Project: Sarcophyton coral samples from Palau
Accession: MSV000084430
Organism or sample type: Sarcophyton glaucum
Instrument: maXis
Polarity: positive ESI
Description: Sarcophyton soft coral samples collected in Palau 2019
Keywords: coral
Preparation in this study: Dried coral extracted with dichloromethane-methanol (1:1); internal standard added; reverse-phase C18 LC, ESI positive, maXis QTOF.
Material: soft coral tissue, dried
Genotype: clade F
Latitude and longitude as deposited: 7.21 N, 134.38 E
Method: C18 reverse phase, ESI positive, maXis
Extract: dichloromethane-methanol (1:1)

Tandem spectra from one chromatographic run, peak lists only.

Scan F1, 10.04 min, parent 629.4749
84.9931 11
123.0861 4
193.0635 4
212.1810 4
223.0438 3
251.0764 4
311.2140 5
323.1879 13
324.1830 5
343.2106 7
355.0629 4
357.2057 8
370.1988 5
371.2135 15
372.2086 3
373.2232 16
374.2314 4
375.2174 6
543.4368 12
544.4332 5
567.4350 4
626.4463 5
626.5351 69
627.4926 71
629.4763 100

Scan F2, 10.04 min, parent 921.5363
565.1943 5
583.2037 6
593.1942 7
612.4999 8
613.4934 7
625.2215 100
626.2253 38
627.2184 33
628.2217 17
642.2275 13
643.2316 42
644.2314 23
645.2315 22
646.2343 6
903.5271 11
904.5271 6
905.5256 5
921.5361 14

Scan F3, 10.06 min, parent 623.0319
262.2389 10
269.9211 4
289.9309 5
291.9244 5
331.9426 13
351.9507 6
367.1798 12
369.1953 5
391.9673 4
393.9631 21
413.9706 9
415.9638 10
455.9820 15
457.9759 6
475.9879 18
477.9846 28
540.0037 92
541.0051 12
558.0155 30
561.4250 5
621.4468 7
621.5006 5
623.0320 100

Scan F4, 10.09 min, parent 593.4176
337.1665 100
338.1704 22
339.1730 4
593.4158 16

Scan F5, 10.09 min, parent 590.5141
337.1664 100
338.1717 16
587.4600 7
587.5478 7

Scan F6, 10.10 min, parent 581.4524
105.0391 6
107.0536 8
109.0673 5
119.0554 7
145.0751 5
147.0904 5
149.1080 5
157.0781 4
159.0925 11
171.0901 8
183.0925 4
267.1949 7
282.2640 7
323.1477 6
323.1825 9
325.2021 91
326.2059 17
327.2191 24
328.2251 5
578.4414 13
579.4377 36
581.4518 100

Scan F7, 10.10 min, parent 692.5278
124.0068 1
133.0738 2
152.0441 1
161.1065 1
163.1205 1
166.0585 1
169.9681 2
273.1713 1
277.2003 2
293.1245 11
294.1193 1
352.3158 1
374.2950 9
375.2969 2
376.3109 3
434.2666 1
437.2708 2
438.2947 30
439.2985 7
440.2990 2
494.4893 1
612.5403 1
628.5261 25
629.5275 12
630.5291 3
689.5026 9
690.5099 10
692.5276 100

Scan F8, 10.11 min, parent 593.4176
337.1666 100
338.1698 23
593.4172 11

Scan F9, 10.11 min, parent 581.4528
107.0542 12
133.0727 7
145.0734 4
147.0905 4
159.0937 6
173.1083 7
211.1283 5
323.1871 11
325.2016 100
326.2057 23
327.2169 13
578.4437 19
579.4395 29
581.4539 79

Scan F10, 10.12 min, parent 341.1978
93.0349 5
119.0542 5
279.8903 4
339.1789 16
341.1975 100

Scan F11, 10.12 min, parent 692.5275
101.0407 1
109.0350 1
128.1161 1
147.0913 1
149.1056 1
152.0407 2
213.1418 1
293.1223 7
294.1232 2
317.2345 1
374.2972 16
375.3026 3
434.2638 2
435.2620 2
438.2956 24
439.2969 6
440.2958 3
471.4105 1
557.4891 2
559.4102 2
612.5363 1
628.5280 26
629.5330 10
630.5369 4
677.4930 2
689.5035 7
690.5036 7
692.5278 100

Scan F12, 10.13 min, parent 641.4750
221.0961 3
262.2381 5
264.2536 6
280.2490 6
325.2013 6
341.2342 10
357.2289 27
358.2343 7
383.2132 4
385.2270 44
386.2282 13
387.2383 4
403.2383 3
422.2887 3
500.4799 8
501.4830 4
502.4923 5
518.4877 9
520.5053 5
579.4378 2
581.4526 21
582.4556 10
583.4631 4
638.4613 3
638.5338 11
639.4618 13
639.5323 7
641.4760 100

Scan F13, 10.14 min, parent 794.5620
104.0745 2
184.0515 24
185.0541 1
383.3563 2
414.2908 10
415.2950 3
416.3030 1
474.3130 6
475.3139 2
476.3235 1
478.2921 8
479.2920 2
538.3156 5
539.3206 2
670.5411 12
671.5439 4
672.5532 3
673.5568 2
688.5527 3
730.5635 29
731.5671 14
732.5768 3
734.5417 9
735.5386 5
736.5487 2
792.5975 3
792.6693 2
794.5604 100

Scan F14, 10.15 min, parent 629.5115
84.9925 5
193.0643 1
297.1970 2
311.2068 3
323.1873 3
341.2014 2
345.2281 9
355.0615 1
357.2044 2
369.1919 2
370.1994 2
371.2110 7
373.2261 5
374.2290 3
375.2131 2
428.3712 2
559.4115 3
569.4702 1
595.4784 1
626.5333 26
627.4638 15
627.5356 15
629.5104 100

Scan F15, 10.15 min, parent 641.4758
84.9917 5
262.2356 7
264.2527 13
280.2533 7
325.2014 6
341.2291 5
357.2292 14
382.1967 6
383.2054 9
383.2460 7
385.2256 37
386.2286 15
387.2450 9
500.4780 19
502.4928 13
518.4924 17
519.4957 7
520.5038 14
576.4927 9
579.4313 8
581.4561 35
582.4554 12
583.4684 9
638.4642 6
638.5375 51
639.4630 29
639.5298 22
641.4756 100

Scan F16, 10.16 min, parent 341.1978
70.0311 4
81.0343 7
91.0164 5
121.0716 4
146.0800 4
205.9842 5
223.1251 4
322.3348 6
339.1422 5
339.1799 16
341.1989 100

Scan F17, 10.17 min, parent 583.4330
133.0746 3
325.2007 33
326.2059 9
327.2161 15
329.2001 5
329.2276 3
580.4396 6
580.6434 3
581.4505 62
581.6407 3
583.4351 100

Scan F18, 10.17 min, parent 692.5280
152.0402 1
293.1228 3
358.2964 1
374.2931 15
375.2968 4
376.3076 2
438.2966 27
439.2991 7
440.3004 3
557.4889 1
612.5361 1
628.5275 26
629.5333 10
630.5383 4
631.5556 1
637.4882 2
689.4983 4
690.5177 5
692.5270 100

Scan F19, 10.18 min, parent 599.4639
147.0896 5
161.1081 4
281.1747 6
315.1834 6
339.1847 4
340.1850 3
341.1982 30
342.2005 7
343.2130 41
344.2174 10
345.2302 14
347.2106 9
537.4232 8
539.4378 6
596.4716 10
597.4481 72
599.4642 100

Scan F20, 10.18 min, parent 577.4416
93.0372 5
107.0530 7
109.0320 5
119.0556 5
121.0722 6
125.0652 4
145.0779 4
149.0716 4
157.0770 4
159.0897 4
211.1292 7
257.1770 4
267.1981 4
295.1767 14
318.1617 4
319.2134 6
321.1755 6
321.2298 9
322.1715 4
323.1835 22
324.1927 4
325.2010 80
326.2008 4
327.2205 4
515.3990 4
574.4197 16
575.4241 40
577.4384 100

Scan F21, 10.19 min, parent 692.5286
293.1212 2
374.2942 19
375.2975 5
376.3071 2
438.2955 40
439.2993 10
440.2954 4
557.4890 2
612.5284 2
628.5278 29
629.5303 12
630.5356 4
689.5049 2
690.5118 2
692.5267 100

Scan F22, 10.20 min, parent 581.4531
307.1909 5
325.2020 100
326.2060 21
327.2168 17
328.2210 4
579.4363 42
581.4522 92

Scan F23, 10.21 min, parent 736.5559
353.3145 3
355.1757 3
356.2835 4
357.2866 3
359.2517 3
361.2668 5
383.3612 2
416.3068 7
417.3152 4
420.2895 10
421.2919 3
469.3102 13
471.3225 2
480.3034 13
481.3117 3
575.4349 4
597.4913 3
612.5325 12
613.5365 4
614.5446 7
672.5546 34
673.5607 17
676.5303 12
677.5389 4
733.5265 6
733.6144 6
734.5526 7
736.5552 100

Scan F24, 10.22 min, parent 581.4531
95.0165 5
147.0904 2
262.2383 3
307.1902 3
323.1886 5
325.2023 60
326.2063 17
327.2173 12
578.4331 4
579.4368 31
581.4518 100

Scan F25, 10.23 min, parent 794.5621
104.0741 3
167.9579 2
184.0511 44
185.0545 2
414.2926 9
474.3179 7
475.3185 3
478.2913 7
538.3155 8
539.3274 2
558.4849 13
559.4879 6
670.5359 7
671.5390 4
672.5493 5
673.5735 3
688.5464 4
730.5644 34
731.5671 19
732.5593 2
734.5391 8
735.5396 4
737.5384 2
791.5458 3
791.5886 4
791.6480 2
792.6010 30
794.5610 100

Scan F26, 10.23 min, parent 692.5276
149.1048 4
168.1160 3
187.1222 3
224.1822 3
374.2933 14
393.2871 3
420.2626 3
432.2409 3
434.2719 3
434.3128 4
437.2957 3
438.2939 31
439.2634 3
439.2960 10
440.3029 4
558.4849 56
559.4899 25
628.5292 24
629.4580 7
629.5356 11
630.5473 7
631.4937 4
674.5154 3
689.5360 31
690.4336 4
690.5015 13
690.5386 18
692.5304 100

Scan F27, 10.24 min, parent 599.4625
341.1995 12
343.2138 19
344.2177 5
345.2307 5
539.4409 8
596.4655 7
597.4504 100
599.4608 39

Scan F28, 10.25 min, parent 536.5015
250.2363 8
256.2477 4
262.2374 100
263.2408 21
280.2491 20

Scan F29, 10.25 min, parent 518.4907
250.2377 7
256.2474 4
262.2372 100
263.2415 20
280.2490 18

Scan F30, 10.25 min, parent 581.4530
95.0155 5
96.0179 2
107.0531 2
119.0545 2
121.0709 3
135.0879 2
145.0760 2
147.0910 2
149.1053 3
169.0767 2
262.2336 5
323.1870 7
324.1930 3
325.2028 45
326.2054 14
327.2152 9
328.2194 3
329.2340 4
578.4393 4
579.4374 34
581.4526 100
